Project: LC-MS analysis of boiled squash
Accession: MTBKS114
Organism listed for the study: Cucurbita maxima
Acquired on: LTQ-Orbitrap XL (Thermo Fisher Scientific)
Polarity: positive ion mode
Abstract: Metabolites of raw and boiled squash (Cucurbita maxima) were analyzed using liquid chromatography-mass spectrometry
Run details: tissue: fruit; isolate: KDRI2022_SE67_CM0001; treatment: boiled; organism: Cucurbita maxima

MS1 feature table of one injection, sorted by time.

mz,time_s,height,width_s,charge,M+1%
398.162,792,9.9e4,8,-,-
189.123,792,7.2e4,8,-,-
420.107,793,5.0e5,6,1,13
383.145,795,1.8e5,10,1,15
504.192,795,1.2e5,15,1,20
212.103,795,9.1e4,16,-,-
613.151,798,2.1e5,8,1,19
315.077,798,8.9e4,8,-,-
462.102,798,7.5e4,8,-,-
216.087,798,5.6e4,10,-,-
371.145,800,2.8e5,13,1,16
1146.754,800,1.2e5,116,1,64
299.082,801,2.6e5,8,2,28
282.154,801,1.9e5,13,1,11
166.554,801,1.6e5,25,2,17
416.155,801,1.4e5,7,-,-
261.144,801,8.2e4,8,-,-
597.156,801,7.8e4,8,-,-
158.566,801,5.8e4,26,2,19
527.231,803,5.1e5,8,1,22
415.181,803,3.2e5,7,1,17
529.207,803,1.9e5,8,1,18
272.101,803,1.6e5,8,2,19
174.541,803,1.4e5,25,2,12
280.088,803,1.4e5,8,2,21
398.162,803,1.4e5,8,2,30
524.222,803,1.2e5,7,2,38
199.096,803,1.1e5,10,-,-
406.148,803,1.0e5,8,-,-
532.208,803,9.0e4,5,-,-
277.086,803,8.1e4,21,-,-
343.196,803,7.4e4,7,-,-
563.254,803,6.0e4,8,-,-
325.113,803,5.8e4,8,-,-
390.173,803,5.7e4,7,-,-
297.092,803,5.6e4,21,-,-
264.113,803,5.5e4,10,-,-
221.092,805,3.9e5,10,1,9
235.185,805,9.8e4,78,1,15
235.175,805,9.7e4,32,-,-
203.081,805,8.6e4,8,-,-
270.160,805,7.4e4,20,-,-
235.171,805,5.8e4,23,-,-
590.124,805,5.8e4,8,-,-
460.202,806,9.0e4,10,-,-
268.104,808,2.0e5,9,1,8
151.096,808,1.7e5,9,-,-
196.154,808,1.6e5,9,-,-
152.057,808,1.5e5,9,-,-
293.123,810,1.6e5,15,1,12
135.102,810,1.4e5,9,-,-
311.127,810,1.0e5,11,-,-
194.118,810,8.3e4,25,-,-
314.144,812,3.4e5,11,1,12
538.127,812,2.3e5,12,1,17
174.055,812,2.0e5,7,1,10
580.206,812,8.2e4,12,1,23
297.118,812,7.2e4,11,-,-
473.180,812,5.8e4,9,-,-
189.123,812,5.7e4,9,-,-
420.107,815,9.6e4,11,-,-
490.213,815,7.3e4,22,-,-
322.128,817,5.7e4,7,-,-
206.102,819,2.2e5,9,-,-
364.160,819,1.4e5,12,1,14
146.081,819,8.0e4,84,-,-
248.076,819,7.0e4,12,-,-
298.149,819,6.1e4,9,-,-
355.160,821,3.0e5,9,1,14
309.118,821,2.5e5,9,1,11
402.197,821,1.5e5,11,1,13
212.092,821,1.3e5,9,-,-
430.228,821,7.0e4,11,-,-
188.092,821,6.9e4,9,-,-
377.142,821,6.5e4,9,-,-
129.055,821,5.8e4,11,-,-
407.152,822,2.4e5,11,1,15
423.126,822,8.2e4,12,1,19
429.187,824,1.8e5,11,1,17
267.144,824,1.8e5,9,1,8
284.170,824,6.3e4,14,-,-
107.049,826,2.1e5,7,-,-
220.118,826,7.4e4,12,-,-
282.155,826,5.9e4,12,-,-
328.160,828,4.0e5,14,1,13
439.123,828,2.5e5,11,1,20
219.086,828,1.8e5,9,1,7
457.134,828,1.4e5,11,1,25
219.134,828,1.2e5,12,-,-
333.115,828,1.1e5,12,1,13
421.113,828,1.1e5,11,1,26
252.109,828,1.0e5,9,-,-
275.112,828,7.6e4,11,1,13
113.060,828,6.6e4,11,-,-
184.060,828,6.3e4,9,-,-
474.160,830,3.9e5,11,1,20
223.118,830,1.9e5,9,1,7
240.144,830,1.2e5,9,1,10
254.123,830,7.7e4,9,-,-
144.066,830,6.3e4,14,-,-
